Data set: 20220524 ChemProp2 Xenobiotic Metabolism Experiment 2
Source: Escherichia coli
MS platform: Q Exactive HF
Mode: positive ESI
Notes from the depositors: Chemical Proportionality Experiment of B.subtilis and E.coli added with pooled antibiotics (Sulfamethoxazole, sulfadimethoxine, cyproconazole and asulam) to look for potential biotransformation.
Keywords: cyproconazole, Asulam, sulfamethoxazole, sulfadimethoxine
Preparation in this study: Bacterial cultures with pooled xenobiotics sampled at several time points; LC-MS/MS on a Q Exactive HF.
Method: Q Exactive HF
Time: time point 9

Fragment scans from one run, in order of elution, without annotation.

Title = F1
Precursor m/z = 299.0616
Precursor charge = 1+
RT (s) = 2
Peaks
73.047;125, 91.057;205, 268.996;365, 283.052;78, 285.028;1000
299.062;487
END

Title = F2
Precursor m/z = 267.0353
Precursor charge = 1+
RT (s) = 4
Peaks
73.047;519, 91.058;1000, 223.038;62, 225.043;61, 227.023;78
229.002;263, 247.012;59, 252.983;244, 265.020;83, 267.035;129
END

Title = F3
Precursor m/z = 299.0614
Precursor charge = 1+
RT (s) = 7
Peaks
73.047;170, 91.058;309, 93.055;98, 224.851;156, 225.042;107
268.997;442, 275.890;83, 283.052;131, 285.028;1000, 299.063;506
END

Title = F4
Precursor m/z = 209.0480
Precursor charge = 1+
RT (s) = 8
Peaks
87.110;153, 91.058;202, 103.055;148, 125.082;826, 167.055;199
167.094;151, 207.033;192, 209.048;1000
END

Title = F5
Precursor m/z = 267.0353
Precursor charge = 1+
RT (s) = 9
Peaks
73.047;588, 91.058;1000, 211.028;50, 223.016;40, 227.022;109
229.002;246, 247.012;69, 252.985;180, 265.021;122, 267.035;124
END

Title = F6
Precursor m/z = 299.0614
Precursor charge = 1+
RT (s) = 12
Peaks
73.047;106, 91.058;321, 93.055;92, 220.778;62, 224.844;121
227.041;98, 268.996;369, 283.053;102, 285.028;1000, 299.061;460
END

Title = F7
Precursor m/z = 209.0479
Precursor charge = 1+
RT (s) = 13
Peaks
91.058;260, 95.108;147, 116.110;174, 125.082;735, 207.033;248
209.048;1000
END

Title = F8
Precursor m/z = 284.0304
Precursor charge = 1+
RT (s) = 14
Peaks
73.047;255, 91.058;452, 92.057;113, 93.054;135, 152.860;80
224.855;151, 267.997;91, 269.977;1000, 270.000;507
END

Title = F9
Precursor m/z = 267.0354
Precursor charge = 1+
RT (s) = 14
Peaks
73.047;528, 91.058;1000, 211.028;66, 223.027;125, 227.022;62
229.001;261, 247.012;81, 252.982;207, 265.021;114, 267.032;89
END

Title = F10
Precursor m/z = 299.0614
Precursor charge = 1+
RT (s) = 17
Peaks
73.047;195, 75.873;62, 91.058;311, 93.055;68, 156.855;66
224.848;105, 268.996;342, 283.050;145, 285.028;1000, 299.062;417
END

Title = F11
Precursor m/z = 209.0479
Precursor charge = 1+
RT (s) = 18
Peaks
91.058;239, 125.082;346, 144.009;166, 194.996;164, 207.033;278
209.046;1000
END

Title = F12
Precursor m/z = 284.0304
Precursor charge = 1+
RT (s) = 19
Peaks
73.047;170, 89.905;81, 91.058;389, 181.933;73, 224.847;124
232.000;91, 267.999;164, 269.000;98, 269.978;1000, 270.002;408
END

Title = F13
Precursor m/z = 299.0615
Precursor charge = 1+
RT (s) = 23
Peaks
73.047;90, 91.058;262, 93.054;99, 224.858;111, 241.868;58
266.125;57, 268.996;375, 283.053;74, 285.028;1000, 299.062;542
END

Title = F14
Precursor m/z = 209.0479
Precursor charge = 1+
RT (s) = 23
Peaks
125.082;616, 167.055;222, 207.033;288, 209.047;1000
END

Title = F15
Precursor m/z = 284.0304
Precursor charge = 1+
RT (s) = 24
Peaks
73.048;146, 74.047;89, 91.058;326, 92.057;86, 146.816;86
245.978;87, 267.997;112, 268.978;131, 269.979;1000, 270.002;549
END

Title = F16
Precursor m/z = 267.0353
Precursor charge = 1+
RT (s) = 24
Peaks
73.047;665, 91.058;1000, 223.023;91, 225.043;54, 227.021;91
229.002;255, 247.011;97, 252.983;172, 265.020;107, 267.031;114
END

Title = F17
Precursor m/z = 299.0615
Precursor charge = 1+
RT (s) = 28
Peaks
73.047;141, 91.058;256, 93.054;92, 224.851;107, 227.039;128
268.996;345, 283.052;89, 284.995;81, 285.028;1000, 299.061;549
END

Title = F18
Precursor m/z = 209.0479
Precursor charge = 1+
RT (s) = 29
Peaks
74.920;127, 75.878;157, 91.057;237, 105.982;149, 125.082;610
130.129;166, 138.912;130, 167.055;186, 207.032;192, 209.048;1000
END

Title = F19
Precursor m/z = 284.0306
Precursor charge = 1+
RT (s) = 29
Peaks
73.047;196, 74.051;95, 91.058;404, 93.055;177, 224.851;112
253.272;85, 267.995;137, 269.000;95, 269.978;1000, 270.000;402
END

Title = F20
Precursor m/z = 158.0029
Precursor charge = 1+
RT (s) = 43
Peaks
72.081;50, 78.998;79, 97.008;358, 106.992;203, 113.060;45
125.003;1000, 148.018;27
END

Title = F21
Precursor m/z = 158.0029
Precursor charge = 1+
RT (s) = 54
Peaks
72.081;40, 78.998;79, 97.008;362, 106.992;209, 113.060;38
125.003;1000, 130.065;89, 148.019;31
END

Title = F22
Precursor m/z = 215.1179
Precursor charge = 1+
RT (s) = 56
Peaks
74.097;134, 83.073;62, 83.086;62, 86.097;48, 116.052;55
141.102;57, 169.133;66, 170.096;142, 187.123;678, 215.116;1000
END

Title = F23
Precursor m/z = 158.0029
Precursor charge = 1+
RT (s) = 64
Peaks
72.082;51, 78.998;81, 97.008;349, 106.992;213, 113.060;41
125.003;1000, 130.065;211, 148.019;30
END

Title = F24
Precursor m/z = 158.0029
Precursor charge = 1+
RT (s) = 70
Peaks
72.081;43, 78.997;90, 97.008;340, 106.992;198, 113.060;46
125.003;1000, 130.065;67, 148.018;38
END

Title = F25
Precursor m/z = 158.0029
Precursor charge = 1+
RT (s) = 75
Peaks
72.081;52, 78.998;87, 97.008;382, 106.992;219, 113.060;37
125.003;1000, 130.065;45, 148.018;35
END

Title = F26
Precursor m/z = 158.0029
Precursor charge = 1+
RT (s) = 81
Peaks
72.081;38, 78.997;91, 97.008;363, 106.992;200, 113.060;44
125.003;1000, 130.065;44, 148.019;33
END

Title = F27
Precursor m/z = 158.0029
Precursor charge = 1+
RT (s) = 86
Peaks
72.081;41, 78.998;85, 86.097;34, 97.008;334, 106.992;215
113.060;44, 125.003;1000, 130.065;21, 148.018;27
END

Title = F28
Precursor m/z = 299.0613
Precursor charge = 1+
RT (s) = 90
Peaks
84.960;196, 91.058;71, 191.070;40, 224.866;71, 267.000;55
276.120;71, 281.051;57, 283.029;216, 285.029;101, 299.060;1000
END

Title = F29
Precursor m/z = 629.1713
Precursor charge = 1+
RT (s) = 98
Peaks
204.997;78, 224.901;50, 235.020;40, 272.002;51, 323.050;51
341.062;235, 359.071;1000, 369.055;269, 585.000;43, 601.173;140
END

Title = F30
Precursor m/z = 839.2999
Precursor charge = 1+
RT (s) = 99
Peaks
224.893;77, 319.070;125, 319.113;324, 337.080;1000, 337.125;136
355.091;57, 374.796;52, 383.472;60, 452.234;48, 729.336;59
END

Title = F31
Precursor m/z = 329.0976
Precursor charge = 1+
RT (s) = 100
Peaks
51.050;51, 105.857;58, 224.898;133, 240.059;145, 301.029;95
301.102;185, 319.114;1000, 329.098;815
END

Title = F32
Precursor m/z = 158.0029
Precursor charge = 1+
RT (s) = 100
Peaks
72.081;50, 78.998;86, 97.008;361, 106.992;220, 113.060;46
125.003;1000, 148.018;31
END

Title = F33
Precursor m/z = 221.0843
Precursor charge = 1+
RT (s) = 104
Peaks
56.049;42, 73.047;386, 86.097;73, 91.058;1000, 204.102;70
END

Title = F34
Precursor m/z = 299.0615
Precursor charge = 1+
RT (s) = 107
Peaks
77.907;44, 91.058;48, 222.121;81, 222.142;90, 266.999;72
282.904;42, 283.030;174, 299.061;1000
END

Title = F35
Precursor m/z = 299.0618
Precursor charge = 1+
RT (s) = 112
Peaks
188.049;67, 197.087;79, 225.129;88, 241.076;117, 269.070;65
281.050;98, 283.030;189, 287.081;190, 289.085;65, 299.061;1000
END

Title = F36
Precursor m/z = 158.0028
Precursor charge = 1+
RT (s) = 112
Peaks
72.081;42, 78.998;95, 86.097;73, 87.100;59, 97.008;341
106.992;228, 113.060;49, 125.003;1000, 148.018;30
END

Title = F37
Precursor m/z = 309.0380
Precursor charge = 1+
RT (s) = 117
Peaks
80.948;152, 159.009;61, 163.086;93, 168.013;73, 198.005;59
224.892;79, 235.019;114, 261.037;100, 279.045;409, 309.038;1000
END

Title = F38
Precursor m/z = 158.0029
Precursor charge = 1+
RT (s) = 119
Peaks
72.081;40, 78.998;85, 86.097;24, 87.100;55, 97.008;377
106.992;234, 113.060;42, 125.003;1000, 130.106;41, 148.018;32
END

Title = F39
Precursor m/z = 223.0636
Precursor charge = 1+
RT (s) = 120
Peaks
73.047;183, 82.066;1000, 91.058;315, 180.869;162, 195.113;240
195.149;278, 207.031;176
END

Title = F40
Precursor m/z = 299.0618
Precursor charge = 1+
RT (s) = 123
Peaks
105.070;61, 121.064;166, 122.068;152, 252.876;62, 283.029;215
285.026;71, 299.061;1000
END

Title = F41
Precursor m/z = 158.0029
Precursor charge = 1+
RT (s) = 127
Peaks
72.081;51, 78.998;94, 97.008;357, 106.992;227, 113.060;49
125.003;1000, 148.018;34
END

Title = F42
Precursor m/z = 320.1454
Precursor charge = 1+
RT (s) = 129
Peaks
193.133;305, 224.887;82, 251.123;69, 254.124;81, 269.134;187
279.118;89, 287.144;566, 297.130;1000, 315.140;715, 320.142;84
END

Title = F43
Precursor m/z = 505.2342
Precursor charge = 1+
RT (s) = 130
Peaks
84.960;731, 102.971;97, 222.021;55, 267.102;48, 285.112;365
295.095;117, 303.123;295, 313.107;1000, 331.117;519, 336.122;54
END

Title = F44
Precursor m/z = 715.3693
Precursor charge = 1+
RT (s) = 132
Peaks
84.960;343, 267.102;46, 285.111;182, 295.096;82, 303.123;169
313.107;1000, 331.117;442, 382.168;35, 460.326;34, 505.235;50
END

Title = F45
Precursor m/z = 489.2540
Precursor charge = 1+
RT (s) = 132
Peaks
193.134;183, 220.959;62, 251.124;114, 269.134;126, 279.120;92
287.145;262, 297.129;1000, 315.140;640, 479.270;73, 489.255;62
END

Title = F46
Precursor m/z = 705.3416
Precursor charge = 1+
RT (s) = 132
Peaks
224.882;57, 285.077;58, 285.112;557, 303.078;167, 303.122;538
321.089;1000, 339.100;84, 459.230;51, 477.240;268, 513.213;144
END

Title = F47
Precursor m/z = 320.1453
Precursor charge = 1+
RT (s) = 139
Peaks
72.977;41, 96.135;43, 193.133;270, 220.153;191, 251.125;88
269.133;198, 279.119;60, 287.146;430, 297.129;1000, 315.139;563
END

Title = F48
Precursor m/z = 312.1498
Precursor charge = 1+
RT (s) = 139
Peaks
160.055;149, 167.081;383, 243.130;53, 253.112;55, 269.107;169
271.124;95, 286.091;97, 287.119;63, 289.133;1000, 312.149;108
END

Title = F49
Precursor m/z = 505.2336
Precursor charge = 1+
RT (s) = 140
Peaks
84.960;805, 102.971;114, 224.893;49, 285.112;345, 295.097;69
303.122;333, 313.107;1000, 313.148;44, 331.118;385, 336.121;64
END

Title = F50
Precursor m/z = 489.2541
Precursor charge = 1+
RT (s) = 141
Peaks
93.084;51, 180.051;56, 193.134;180, 269.134;165, 287.143;282
297.130;1000, 303.322;87, 315.140;654, 344.297;54, 479.273;81
END

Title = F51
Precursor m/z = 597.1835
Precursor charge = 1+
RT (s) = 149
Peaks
73.002;25, 224.885;47, 325.068;95, 327.082;50, 343.077;1000
353.060;88, 371.071;246, 432.985;26, 569.185;116
END

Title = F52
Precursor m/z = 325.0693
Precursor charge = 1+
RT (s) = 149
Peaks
76.901;106, 80.948;1000, 209.029;194, 215.002;203, 218.090;827
238.871;110, 253.054;449, 303.320;188, 325.068;128
END

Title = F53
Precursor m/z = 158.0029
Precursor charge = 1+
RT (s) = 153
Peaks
72.081;44, 78.998;73, 97.008;349, 106.992;198, 113.060;46
125.003;1000, 130.065;47, 148.018;37
END

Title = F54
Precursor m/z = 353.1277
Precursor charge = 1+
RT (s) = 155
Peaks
121.065;124, 146.921;62, 183.093;79, 183.112;73, 259.059;61
325.054;79, 343.076;1000
END

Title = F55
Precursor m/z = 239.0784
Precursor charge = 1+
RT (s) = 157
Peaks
91.058;34, 94.029;60, 99.017;46, 106.909;39, 218.102;114
218.128;204, 239.081;1000
END

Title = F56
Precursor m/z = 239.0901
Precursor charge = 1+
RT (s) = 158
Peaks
89.060;72, 94.029;122, 110.060;91, 113.034;57, 130.065;190
133.025;57, 142.045;60, 224.895;130, 239.087;1000
END

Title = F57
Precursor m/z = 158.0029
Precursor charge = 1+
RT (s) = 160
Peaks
72.081;47, 78.998;83, 97.008;384, 106.992;224, 113.060;39
125.003;1000, 148.019;35
END

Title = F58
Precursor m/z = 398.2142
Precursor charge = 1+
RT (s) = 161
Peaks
74.097;112, 106.999;259, 118.032;98, 124.025;140, 137.068;39
147.059;289, 157.043;72, 178.035;71, 195.062;1000, 307.115;320
END

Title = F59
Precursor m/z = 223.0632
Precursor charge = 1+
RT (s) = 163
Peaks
91.058;730, 190.098;557, 223.063;1000
END

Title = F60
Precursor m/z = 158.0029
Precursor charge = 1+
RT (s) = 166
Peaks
72.081;44, 78.998;72, 97.008;335, 106.992;198, 113.060;33
125.003;1000, 148.018;28
END

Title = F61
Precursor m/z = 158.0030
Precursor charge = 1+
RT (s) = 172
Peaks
72.081;38, 78.998;92, 97.008;363, 106.992;224, 113.060;45
125.003;1000, 148.018;35
END

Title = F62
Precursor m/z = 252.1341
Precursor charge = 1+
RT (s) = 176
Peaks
69.070;87, 104.108;60, 105.070;112, 141.065;63, 207.112;117
209.080;271, 209.128;82, 223.107;169, 235.107;134, 252.131;1000
END

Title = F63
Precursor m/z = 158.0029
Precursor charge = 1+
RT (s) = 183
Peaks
72.081;40, 78.997;81, 97.008;339, 106.992;217, 113.060;42
125.003;1000, 148.018;31
END

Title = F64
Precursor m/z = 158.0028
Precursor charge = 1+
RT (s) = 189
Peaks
72.081;44, 78.998;94, 97.008;380, 106.992;211, 113.060;46
125.003;1000, 130.065;31, 148.018;38
END

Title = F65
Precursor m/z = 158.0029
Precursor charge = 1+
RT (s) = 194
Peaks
72.081;46, 78.998;93, 97.008;369, 106.992;210, 113.060;43
125.003;1000, 148.019;38
END

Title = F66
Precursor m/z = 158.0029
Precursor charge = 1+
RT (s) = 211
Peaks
72.081;60, 78.998;98, 97.008;358, 106.992;227, 113.060;49
125.003;1000, 148.018;44
END

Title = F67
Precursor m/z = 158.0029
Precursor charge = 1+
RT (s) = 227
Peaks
72.081;54, 78.998;81, 97.008;396, 106.992;217, 113.060;46
125.003;1000, 148.018;33
END

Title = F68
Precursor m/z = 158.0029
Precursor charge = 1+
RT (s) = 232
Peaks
72.081;61, 78.998;85, 97.008;354, 106.992;215, 113.060;49
125.003;1000, 148.018;45
END

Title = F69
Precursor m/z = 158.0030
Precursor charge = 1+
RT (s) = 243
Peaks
57.070;27, 72.081;60, 78.998;90, 97.008;375, 106.992;217
113.060;60, 125.003;1000, 148.019;45
END

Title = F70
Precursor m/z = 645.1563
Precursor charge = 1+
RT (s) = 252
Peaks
90.917;55, 149.972;328, 221.989;215, 372.053;957, 423.076;196
545.035;60, 645.156;1000
END

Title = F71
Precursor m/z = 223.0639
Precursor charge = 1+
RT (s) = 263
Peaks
57.071;156, 60.893;114, 75.896;130, 123.080;142, 130.838;122
209.015;143, 218.250;1000, 223.064;297
END

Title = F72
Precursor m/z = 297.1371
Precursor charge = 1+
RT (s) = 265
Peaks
55.055;43, 70.041;1000, 71.044;170, 127.013;929, 128.016;714
156.047;58, 158.026;58, 225.132;88, 283.030;52, 297.137;137
END

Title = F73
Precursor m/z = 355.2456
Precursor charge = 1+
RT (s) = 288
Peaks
53.375;55, 61.366;54, 72.282;58, 88.275;63, 91.058;121
220.767;179, 355.244;1000
END

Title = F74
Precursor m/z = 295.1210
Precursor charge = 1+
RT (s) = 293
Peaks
70.041;1000, 71.038;78, 71.044;158, 127.012;157, 128.016;110
295.121;116
END

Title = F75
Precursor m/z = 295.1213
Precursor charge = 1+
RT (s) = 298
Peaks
70.041;1000, 71.038;71, 71.044;157, 127.012;149, 128.016;125
295.121;95
END

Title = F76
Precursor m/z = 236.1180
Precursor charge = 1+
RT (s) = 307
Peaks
70.965;54, 213.012;190, 219.093;94, 221.095;116, 236.118;1000
END

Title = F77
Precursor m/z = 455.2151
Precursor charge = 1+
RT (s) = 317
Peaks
73.948;35, 105.070;1000, 119.086;40, 224.884;58, 224.907;74
249.138;102, 293.129;46, 303.149;236, 351.151;102, 455.216;551
END

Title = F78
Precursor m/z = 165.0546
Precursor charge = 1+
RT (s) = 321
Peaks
79.055;27, 83.061;18, 107.049;19, 107.061;15, 109.065;14
122.036;65, 124.087;13, 135.044;17, 150.031;137, 165.055;1000
END

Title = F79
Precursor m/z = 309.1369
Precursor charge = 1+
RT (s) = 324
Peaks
70.041;1000, 71.038;70, 71.044;165, 83.086;25, 123.024;177
127.013;148, 128.016;106, 140.991;25, 213.055;33, 309.136;209
END

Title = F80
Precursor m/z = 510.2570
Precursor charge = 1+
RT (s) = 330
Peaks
62.982;84, 124.938;201, 142.948;22, 167.980;369, 185.990;55
217.792;36, 217.819;53, 449.204;1000, 467.212;27, 510.256;183
END

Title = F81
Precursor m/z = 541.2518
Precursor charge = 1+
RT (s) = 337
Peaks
85.902;44, 124.938;51, 180.962;48, 198.974;879, 266.161;50
312.829;44, 367.251;45, 449.203;1000, 541.249;142
END

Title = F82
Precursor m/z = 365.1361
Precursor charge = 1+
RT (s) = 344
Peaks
74.097;63, 219.247;100, 219.273;154, 247.156;53, 365.135;1000
END

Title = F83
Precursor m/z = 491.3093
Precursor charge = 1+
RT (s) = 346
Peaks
79.055;23, 105.070;1000, 285.233;127, 311.212;51, 329.223;77
339.243;251, 387.245;133, 389.296;24, 491.309;820
END

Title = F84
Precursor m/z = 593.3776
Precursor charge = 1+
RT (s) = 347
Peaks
93.071;97, 121.065;1000, 220.163;183, 251.249;132, 305.259;188
353.262;280, 371.306;197, 425.316;96, 473.319;942, 593.375;557
END

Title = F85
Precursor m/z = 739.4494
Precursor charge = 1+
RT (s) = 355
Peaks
118.050;43, 176.992;64, 198.974;1000, 216.985;68, 217.928;160
287.196;52, 423.188;68, 475.241;45, 497.221;34, 739.451;299
END

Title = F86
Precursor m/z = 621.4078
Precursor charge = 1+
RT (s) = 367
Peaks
121.065;978, 218.023;391, 218.049;158, 303.313;101, 333.287;167
381.291;224, 399.336;211, 501.351;1000, 557.410;119, 621.409;444
END

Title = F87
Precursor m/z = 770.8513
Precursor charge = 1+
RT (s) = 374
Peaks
90.977;524, 136.011;45, 158.964;521, 180.060;46, 201.923;44
217.943;120, 217.969;256, 226.952;1000, 303.342;74, 362.923;100
END

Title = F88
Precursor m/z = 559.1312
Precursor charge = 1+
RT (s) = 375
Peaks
71.918;22, 74.097;43, 82.945;85, 82.951;25, 90.977;127
137.097;25, 158.964;59, 218.920;68, 226.952;64, 559.132;1000
END

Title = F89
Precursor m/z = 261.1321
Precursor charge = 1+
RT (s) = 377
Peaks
70.066;178, 98.060;56, 107.049;50, 136.076;157, 261.130;1000
END

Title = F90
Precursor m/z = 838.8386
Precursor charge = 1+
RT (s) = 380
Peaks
79.980;58, 90.977;477, 158.964;487, 194.201;64, 218.109;297
218.135;156, 226.951;1000, 303.314;86, 362.925;142
END

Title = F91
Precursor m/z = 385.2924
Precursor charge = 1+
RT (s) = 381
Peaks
57.658;48, 62.897;50, 76.320;60, 160.611;55, 174.683;58
218.332;392, 303.326;126, 385.293;1000
END

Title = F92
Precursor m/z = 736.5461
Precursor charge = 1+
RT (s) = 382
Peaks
57.070;121, 74.097;1000, 145.958;53, 167.980;52, 269.775;53
303.315;89, 303.350;66, 439.204;78, 495.265;107, 607.388;68
END

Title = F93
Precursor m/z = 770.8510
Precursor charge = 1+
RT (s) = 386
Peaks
90.977;624, 152.998;36, 158.964;578, 226.951;1000, 362.925;124
496.992;35, 703.103;39
END

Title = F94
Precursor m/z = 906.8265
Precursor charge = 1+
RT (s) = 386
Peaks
90.977;448, 158.964;425, 202.075;55, 217.931;339, 217.957;88
226.951;1000, 294.938;68, 303.319;96, 362.924;201, 612.892;58
END

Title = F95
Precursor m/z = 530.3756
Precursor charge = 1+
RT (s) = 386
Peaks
57.071;86, 74.097;1000, 90.977;94, 226.952;60, 236.159;38
255.855;37, 289.096;50, 345.161;104, 401.222;355, 457.286;94
END

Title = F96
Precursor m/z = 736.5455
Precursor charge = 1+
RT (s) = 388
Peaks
57.071;176, 60.037;61, 74.097;1000, 94.915;53, 179.966;55
226.951;61, 303.323;88, 495.260;95, 530.849;59
END

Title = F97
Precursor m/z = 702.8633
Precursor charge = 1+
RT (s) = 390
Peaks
86.042;26, 90.977;668, 133.888;29, 138.067;29, 158.964;620
226.952;1000, 303.335;57, 362.925;65, 433.856;32, 645.425;30
END

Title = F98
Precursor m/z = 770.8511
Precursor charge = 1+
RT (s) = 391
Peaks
55.907;32, 57.925;33, 90.977;683, 103.106;34, 158.964;568
222.114;100, 226.951;1000, 362.757;36, 362.925;79
END

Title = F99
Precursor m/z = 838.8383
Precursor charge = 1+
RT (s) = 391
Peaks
90.977;448, 158.964;428, 219.746;202, 226.952;1000, 294.939;68
303.339;51, 362.925;187, 430.909;57, 454.868;44, 758.443;40
END

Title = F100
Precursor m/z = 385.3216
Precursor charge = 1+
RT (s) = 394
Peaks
57.070;379, 71.086;151, 85.101;127, 130.065;122, 134.060;126
143.060;393, 144.068;727, 161.071;1000, 202.123;80, 224.950;133
END
